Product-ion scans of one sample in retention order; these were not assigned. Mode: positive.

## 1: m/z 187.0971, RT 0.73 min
| m/z | rel. int. |
|---|---|
| 126.0929 | 100 |
| 98.0603 | 69 |
| 127.0941 | 12 |
| 121.0285 | 11 |
| 70.0682 | 7 |
| 79.0557 | 5 |
| 114.0899 | 5 |
| 125.1103 | 4 |
| 84.9590 | 4 |
| 99.0648 | 4 |

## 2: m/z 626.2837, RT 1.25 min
| m/z | rel. int. |
|---|---|
| 623.0314 | 100 |
| 624.0337 | 27 |
| 541.0084 | 13 |
| 622.0290 | 6 |
| 559.0223 | 4 |
| 478.9938 | 4 |
| 477.9900 | 3 |
| 476.9986 | 3 |
| 540.0074 | 3 |
| 542.0154 | 2 |

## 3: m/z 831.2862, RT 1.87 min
| m/z | rel. int. |
|---|---|
| 567.1759 | 100 |
| 259.0759 | 43 |
| 568.1807 | 33 |
| 344.1305 | 33 |
| 277.0870 | 17 |
| 309.0822 | 16 |
| 523.1848 | 16 |
| 479.1970 | 16 |
| 435.1202 | 12 |
| 569.1783 | 8 |

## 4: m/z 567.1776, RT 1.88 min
| m/z | rel. int. |
|---|---|
| 259.0764 | 100 |
| 277.0876 | 40 |
| 303.0732 | 32 |
| 287.1029 | 16 |
| 260.0765 | 16 |
| 344.1275 | 11 |
| 479.1963 | 7 |
| 309.0819 | 5 |
| 242.0500 | 5 |
| 395.1259 | 5 |

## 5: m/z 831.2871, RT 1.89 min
| m/z | rel. int. |
|---|---|
| 567.1761 | 100 |
| 259.0771 | 40 |
| 344.1297 | 33 |
| 568.1818 | 27 |
| 277.0863 | 23 |
| 479.1955 | 18 |
| 435.1189 | 15 |
| 523.1877 | 14 |
| 309.0851 | 13 |
| 569.1804 | 9 |

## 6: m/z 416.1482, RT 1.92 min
| m/z | rel. int. |
|---|---|
| 259.0765 | 100 |
| 130.0493 | 50 |
| 91.0558 | 26 |
| 277.0892 | 21 |
| 124.0085 | 17 |
| 84.0462 | 13 |
| 192.0341 | 12 |
| 260.0744 | 11 |
| 188.0396 | 10 |
| 174.0260 | 10 |

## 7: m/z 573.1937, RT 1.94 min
| m/z | rel. int. |
|---|---|
| 309.0836 | 100 |
| 287.1008 | 43 |
| 265.0953 | 25 |
| 310.0856 | 19 |
| 191.0397 | 6 |
| 309.1325 | 5 |
| 288.1037 | 5 |
| 553.1912 | 4 |
| 270.0764 | 4 |
| 307.0869 | 4 |

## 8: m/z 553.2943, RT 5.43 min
| m/z | rel. int. |
|---|---|
| 553.2953 | 100 |
| 130.0522 | 65 |
| 181.0859 | 60 |
| 209.0801 | 55 |
| 85.0309 | 55 |
| 123.0423 | 54 |
| 251.1231 | 51 |
| 123.0802 | 44 |
| 293.1354 | 40 |
| 97.0648 | 37 |

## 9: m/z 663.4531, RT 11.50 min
| m/z | rel. int. |
|---|---|
| 495.2660 | 100 |
| 551.3276 | 57 |
| 439.2046 | 37 |
| 607.3898 | 32 |
| 496.2710 | 26 |
| 552.3330 | 24 |
| 663.4502 | 12 |
| 608.3960 | 11 |
| 383.1411 | 10 |
| 440.2072 | 8 |

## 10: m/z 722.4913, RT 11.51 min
| m/z | rel. int. |
|---|---|
| 607.3907 | 100 |
| 495.2659 | 96 |
| 551.3291 | 92 |
| 663.4536 | 65 |
| 552.3304 | 39 |
| 608.3942 | 37 |
| 664.4562 | 34 |
| 496.2711 | 31 |
| 439.2047 | 19 |
| 685.4330 | 15 |

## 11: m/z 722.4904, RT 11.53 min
| m/z | rel. int. |
|---|---|
| 551.3290 | 100 |
| 607.3914 | 91 |
| 495.2662 | 86 |
| 663.4534 | 61 |
| 552.3340 | 36 |
| 608.3947 | 34 |
| 496.2712 | 29 |
| 664.4561 | 29 |
| 685.4349 | 17 |
| 439.2039 | 16 |

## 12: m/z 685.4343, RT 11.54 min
| m/z | rel. int. |
|---|---|
| 685.4348 | 100 |
| 329.1592 | 6 |
| 255.1211 | 5 |
| 123.0819 | 5 |
| 181.0842 | 4 |
| 123.0422 | 4 |
| 369.1920 | 3 |
| 195.0999 | 3 |
| 341.1587 | 3 |
| 197.0780 | 3 |

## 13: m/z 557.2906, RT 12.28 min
| m/z | rel. int. |
|---|---|
| 123.0426 | 100 |
| 181.0855 | 78 |
| 197.0803 | 49 |
| 255.1191 | 47 |
| 237.1107 | 37 |
| 223.0932 | 37 |
| 195.0996 | 35 |
| 183.0639 | 35 |
| 313.1614 | 34 |
| 295.1497 | 32 |

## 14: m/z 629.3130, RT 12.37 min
| m/z | rel. int. |
|---|---|
| 329.1576 | 100 |
| 123.0427 | 59 |
| 197.0794 | 37 |
| 137.0579 | 37 |
| 255.1200 | 37 |
| 341.1578 | 31 |
| 209.0786 | 30 |
| 323.1467 | 29 |
| 311.1500 | 28 |
| 313.1608 | 27 |

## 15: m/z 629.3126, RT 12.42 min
| m/z | rel. int. |
|---|---|
| 329.1581 | 100 |
| 181.0847 | 53 |
| 313.1641 | 51 |
| 255.1216 | 51 |
| 123.0416 | 46 |
| 137.0579 | 39 |
| 195.1020 | 36 |
| 197.0809 | 34 |
| 341.1580 | 33 |
| 209.0789 | 32 |

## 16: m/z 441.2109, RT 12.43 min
| m/z | rel. int. |
|---|---|
| 123.0425 | 100 |
| 237.1118 | 51 |
| 183.0648 | 50 |
| 197.0796 | 41 |
| 179.0683 | 41 |
| 181.0836 | 40 |
| 209.0783 | 39 |
| 235.1319 | 39 |
| 255.1210 | 38 |
| 137.0592 | 30 |

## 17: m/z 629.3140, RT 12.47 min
| m/z | rel. int. |
|---|---|
| 329.1568 | 100 |
| 209.0796 | 57 |
| 255.1205 | 53 |
| 123.0425 | 51 |
| 313.1621 | 44 |
| 195.1005 | 41 |
| 181.0844 | 40 |
| 237.1099 | 38 |
| 197.0791 | 37 |
| 193.0838 | 36 |

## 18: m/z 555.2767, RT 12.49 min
| m/z | rel. int. |
|---|---|
| 123.0423 | 100 |
| 181.0851 | 89 |
| 209.0782 | 59 |
| 197.0784 | 59 |
| 237.1093 | 58 |
| 195.0999 | 48 |
| 251.1256 | 46 |
| 193.0836 | 43 |
| 267.1194 | 43 |
| 311.1469 | 42 |

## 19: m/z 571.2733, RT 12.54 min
| m/z | rel. int. |
|---|---|
| 123.0426 | 100 |
| 329.1592 | 69 |
| 181.0849 | 66 |
| 209.0783 | 54 |
| 197.0797 | 54 |
| 223.0953 | 51 |
| 255.1208 | 51 |
| 313.1648 | 38 |
| 179.0691 | 37 |
| 267.1223 | 35 |

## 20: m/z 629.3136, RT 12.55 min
| m/z | rel. int. |
|---|---|
| 329.1571 | 100 |
| 123.0425 | 70 |
| 313.1636 | 53 |
| 181.0842 | 53 |
| 209.0782 | 50 |
| 255.1211 | 46 |
| 323.1452 | 45 |
| 137.0570 | 40 |
| 197.0798 | 38 |
| 341.1577 | 37 |

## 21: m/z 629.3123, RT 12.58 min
| m/z | rel. int. |
|---|---|
| 329.1581 | 100 |
| 123.0424 | 67 |
| 255.1217 | 53 |
| 341.1549 | 46 |
| 209.0806 | 46 |
| 313.1609 | 45 |
| 181.0837 | 42 |
| 137.0588 | 41 |
| 197.0800 | 36 |
| 195.0979 | 33 |

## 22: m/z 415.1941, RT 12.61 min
| m/z | rel. int. |
|---|---|
| 209.0792 | 100 |
| 255.1194 | 46 |
| 183.0623 | 38 |
| 123.0423 | 34 |
| 197.0757 | 28 |
| 415.1974 | 27 |
| 193.0847 | 22 |
| 211.0921 | 22 |
| 223.0982 | 19 |
| 267.1220 | 19 |

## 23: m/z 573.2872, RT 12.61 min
| m/z | rel. int. |
|---|---|
| 329.1574 | 100 |
| 181.0854 | 72 |
| 123.0421 | 71 |
| 255.1203 | 60 |
| 197.0791 | 50 |
| 137.0583 | 45 |
| 183.0635 | 43 |
| 195.1008 | 42 |
| 209.0795 | 41 |
| 573.2846 | 36 |

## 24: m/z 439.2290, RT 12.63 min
| m/z | rel. int. |
|---|---|
| 123.0428 | 100 |
| 237.1101 | 62 |
| 193.0826 | 56 |
| 181.0835 | 54 |
| 251.1259 | 52 |
| 267.1204 | 50 |
| 439.2300 | 48 |
| 179.0682 | 44 |
| 437.2137 | 42 |
| 209.0801 | 39 |

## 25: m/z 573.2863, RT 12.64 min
| m/z | rel. int. |
|---|---|
| 255.1220 | 100 |
| 123.0430 | 97 |
| 329.1583 | 95 |
| 181.0842 | 67 |
| 197.0795 | 63 |
| 137.0574 | 47 |
| 237.1117 | 46 |
| 209.0787 | 43 |
| 195.1002 | 42 |
| 313.1631 | 32 |

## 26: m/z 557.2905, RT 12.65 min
| m/z | rel. int. |
|---|---|
| 123.0426 | 100 |
| 181.0838 | 91 |
| 209.0795 | 68 |
| 137.0587 | 62 |
| 197.0791 | 60 |
| 195.1011 | 52 |
| 255.1205 | 51 |
| 237.1101 | 46 |
| 183.0631 | 40 |
| 251.1256 | 37 |

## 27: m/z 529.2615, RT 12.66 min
| m/z | rel. int. |
|---|---|
| 123.0427 | 100 |
| 197.0797 | 63 |
| 181.0844 | 49 |
| 209.0797 | 49 |
| 137.0581 | 37 |
| 223.0946 | 36 |
| 255.1229 | 30 |
| 329.1545 | 30 |
| 325.1644 | 29 |
| 267.1201 | 28 |

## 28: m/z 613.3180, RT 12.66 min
| m/z | rel. int. |
|---|---|
| 329.1570 | 100 |
| 123.0421 | 91 |
| 209.0790 | 76 |
| 255.1207 | 55 |
| 181.0845 | 53 |
| 197.0791 | 53 |
| 313.1613 | 51 |
| 195.1007 | 48 |
| 137.0573 | 43 |
| 311.1458 | 42 |

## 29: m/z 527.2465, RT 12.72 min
| m/z | rel. int. |
|---|---|
| 123.0425 | 100 |
| 209.0786 | 94 |
| 181.0836 | 65 |
| 237.1099 | 48 |
| 267.1211 | 42 |
| 223.0958 | 37 |
| 197.0800 | 36 |
| 121.0632 | 33 |
| 253.1054 | 32 |
| 253.1392 | 30 |

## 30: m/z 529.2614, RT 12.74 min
| m/z | rel. int. |
|---|---|
| 123.0425 | 100 |
| 181.0855 | 58 |
| 137.0583 | 57 |
| 197.0792 | 56 |
| 209.0784 | 52 |
| 267.1212 | 47 |
| 255.1216 | 43 |
| 529.2579 | 25 |
| 223.0945 | 25 |
| 329.1567 | 25 |

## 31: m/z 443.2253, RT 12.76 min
| m/z | rel. int. |
|---|---|
| 123.0426 | 100 |
| 255.1204 | 73 |
| 237.1104 | 45 |
| 183.0643 | 43 |
| 181.0853 | 42 |
| 209.0800 | 35 |
| 137.0578 | 31 |
| 237.1436 | 29 |
| 235.1335 | 27 |
| 179.0692 | 27 |

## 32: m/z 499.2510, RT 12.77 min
| m/z | rel. int. |
|---|---|
| 123.0421 | 100 |
| 255.1211 | 68 |
| 181.0846 | 65 |
| 237.1100 | 65 |
| 209.0783 | 53 |
| 195.0999 | 49 |
| 137.0578 | 49 |
| 223.0946 | 45 |
| 193.0816 | 40 |
| 197.0793 | 37 |

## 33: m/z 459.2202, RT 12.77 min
| m/z | rel. int. |
|---|---|
| 123.0425 | 100 |
| 255.1224 | 98 |
| 197.0792 | 95 |
| 183.0629 | 66 |
| 269.1357 | 61 |
| 181.0841 | 55 |
| 137.0584 | 47 |
| 253.1050 | 45 |
| 195.0974 | 33 |
| 329.1578 | 31 |

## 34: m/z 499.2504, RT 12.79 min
| m/z | rel. int. |
|---|---|
| 123.0420 | 100 |
| 255.1212 | 64 |
| 237.1114 | 51 |
| 209.0800 | 51 |
| 181.0843 | 48 |
| 197.0791 | 45 |
| 295.1524 | 38 |
| 195.1010 | 33 |
| 137.0575 | 32 |
| 499.2509 | 32 |

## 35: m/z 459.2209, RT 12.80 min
| m/z | rel. int. |
|---|---|
| 123.0421 | 100 |
| 255.1203 | 84 |
| 183.0638 | 78 |
| 197.0792 | 66 |
| 137.0579 | 61 |
| 329.1543 | 50 |
| 181.0840 | 50 |
| 209.0773 | 35 |
| 179.0693 | 35 |
| 195.0979 | 30 |

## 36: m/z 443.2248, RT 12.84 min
| m/z | rel. int. |
|---|---|
| 123.0426 | 100 |
| 255.1219 | 75 |
| 237.1103 | 64 |
| 197.0793 | 53 |
| 181.0842 | 47 |
| 209.0795 | 43 |
| 443.2313 | 40 |
| 223.0941 | 37 |
| 251.1269 | 34 |
| 179.0683 | 30 |

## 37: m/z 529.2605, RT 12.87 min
| m/z | rel. int. |
|---|---|
| 123.0428 | 100 |
| 209.0789 | 70 |
| 197.0800 | 61 |
| 181.0839 | 60 |
| 137.0581 | 59 |
| 267.1206 | 48 |
| 255.1192 | 43 |
| 223.0954 | 39 |
| 325.1606 | 34 |
| 195.1005 | 31 |

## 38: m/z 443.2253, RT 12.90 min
| m/z | rel. int. |
|---|---|
| 123.0423 | 100 |
| 237.1107 | 57 |
| 255.1195 | 56 |
| 137.0593 | 47 |
| 237.1481 | 38 |
| 443.2289 | 36 |
| 223.0930 | 35 |
| 197.0778 | 32 |
| 183.0628 | 32 |
| 181.0842 | 31 |

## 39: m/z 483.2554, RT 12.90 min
| m/z | rel. int. |
|---|---|
| 123.0418 | 100 |
| 237.1098 | 88 |
| 181.0837 | 72 |
| 195.1007 | 64 |
| 209.0792 | 59 |
| 483.2579 | 54 |
| 255.1213 | 53 |
| 179.0689 | 49 |
| 223.0944 | 49 |
| 193.0844 | 49 |

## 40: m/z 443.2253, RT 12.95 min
| m/z | rel. int. |
|---|---|
| 123.0419 | 100 |
| 181.0839 | 53 |
| 255.1213 | 47 |
| 209.0784 | 45 |
| 237.1109 | 36 |
| 183.0649 | 33 |
| 195.1024 | 32 |
| 197.0800 | 30 |
| 443.2260 | 29 |
| 223.0941 | 26 |

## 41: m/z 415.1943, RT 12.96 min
| m/z | rel. int. |
|---|---|
| 209.0799 | 100 |
| 123.0420 | 65 |
| 255.1210 | 47 |
| 223.0957 | 39 |
| 197.0776 | 38 |
| 267.1216 | 30 |
| 183.0621 | 29 |
| 415.1949 | 26 |
| 251.0928 | 24 |
| 195.1017 | 22 |

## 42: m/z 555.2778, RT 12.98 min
| m/z | rel. int. |
|---|---|
| 181.0851 | 100 |
| 123.0421 | 83 |
| 255.1209 | 65 |
| 237.1111 | 59 |
| 195.1000 | 59 |
| 193.0850 | 58 |
| 209.0789 | 58 |
| 311.1485 | 52 |
| 295.1525 | 52 |
| 267.1212 | 50 |

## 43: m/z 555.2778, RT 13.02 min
| m/z | rel. int. |
|---|---|
| 123.0422 | 100 |
| 181.0844 | 68 |
| 237.1112 | 65 |
| 209.0779 | 53 |
| 179.0697 | 49 |
| 137.0582 | 41 |
| 195.1013 | 41 |
| 235.1313 | 38 |
| 197.0800 | 36 |
| 223.0962 | 34 |

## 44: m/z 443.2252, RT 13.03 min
| m/z | rel. int. |
|---|---|
| 123.0420 | 100 |
| 255.1203 | 65 |
| 181.0859 | 57 |
| 197.0773 | 53 |
| 237.1113 | 48 |
| 183.0639 | 46 |
| 223.0946 | 43 |
| 209.0782 | 40 |
| 179.0692 | 34 |
| 251.1265 | 34 |

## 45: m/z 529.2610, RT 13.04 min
| m/z | rel. int. |
|---|---|
| 123.0424 | 100 |
| 209.0793 | 87 |
| 267.1210 | 83 |
| 255.1212 | 76 |
| 181.0845 | 70 |
| 529.2644 | 56 |
| 137.0594 | 54 |
| 197.0793 | 52 |
| 195.1001 | 51 |
| 223.0954 | 51 |

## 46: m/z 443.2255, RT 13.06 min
| m/z | rel. int. |
|---|---|
| 123.0427 | 100 |
| 181.0842 | 68 |
| 255.1203 | 67 |
| 237.1104 | 63 |
| 183.0640 | 52 |
| 197.0789 | 44 |
| 443.2234 | 39 |
| 209.0796 | 34 |
| 223.0960 | 33 |
| 137.0588 | 32 |

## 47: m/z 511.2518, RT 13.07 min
| m/z | rel. int. |
|---|---|
| 209.0801 | 100 |
| 123.0426 | 97 |
| 197.0796 | 59 |
| 237.1104 | 58 |
| 267.1198 | 58 |
| 223.0948 | 57 |
| 181.0846 | 49 |
| 137.0569 | 48 |
| 511.2520 | 44 |
| 509.2598 | 43 |

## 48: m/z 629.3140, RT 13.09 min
| m/z | rel. int. |
|---|---|
| 329.1575 | 100 |
| 123.0423 | 77 |
| 181.0845 | 57 |
| 209.0796 | 54 |
| 255.1201 | 53 |
| 341.1587 | 52 |
| 323.1484 | 48 |
| 197.0793 | 45 |
| 183.0645 | 37 |
| 137.0584 | 35 |

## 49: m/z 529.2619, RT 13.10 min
| m/z | rel. int. |
|---|---|
| 123.0422 | 100 |
| 197.0794 | 64 |
| 181.0850 | 63 |
| 209.0793 | 60 |
| 267.1213 | 57 |
| 195.1016 | 42 |
| 255.1197 | 39 |
| 237.1102 | 38 |
| 223.0952 | 36 |
| 137.0585 | 35 |

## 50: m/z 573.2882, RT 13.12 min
| m/z | rel. int. |
|---|---|
| 123.0427 | 100 |
| 255.1208 | 71 |
| 197.0791 | 67 |
| 181.0837 | 66 |
| 329.1569 | 61 |
| 195.1016 | 53 |
| 137.0587 | 52 |
| 571.3058 | 46 |
| 237.1113 | 44 |
| 209.0786 | 39 |

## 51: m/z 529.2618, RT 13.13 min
| m/z | rel. int. |
|---|---|
| 123.0426 | 100 |
| 209.0798 | 92 |
| 181.0845 | 83 |
| 267.1209 | 81 |
| 197.0794 | 71 |
| 137.0582 | 60 |
| 325.1617 | 58 |
| 255.1221 | 54 |
| 529.2627 | 43 |
| 211.0964 | 43 |

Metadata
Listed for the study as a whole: Homo sapiens, Vigna unguiculata
Acquired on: maXis
Study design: Untargeted mass spectrometry of methanol extracts from legume (cowpea) food samples, part of a legume consumption study that also involved human urine. Samples are cowpea varieties and a few complex food samples, with blanks.
Extract: methanol
Data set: legume consumption untargeted MS data
Tags: legume, foodomics, urine, human, food
MassIVE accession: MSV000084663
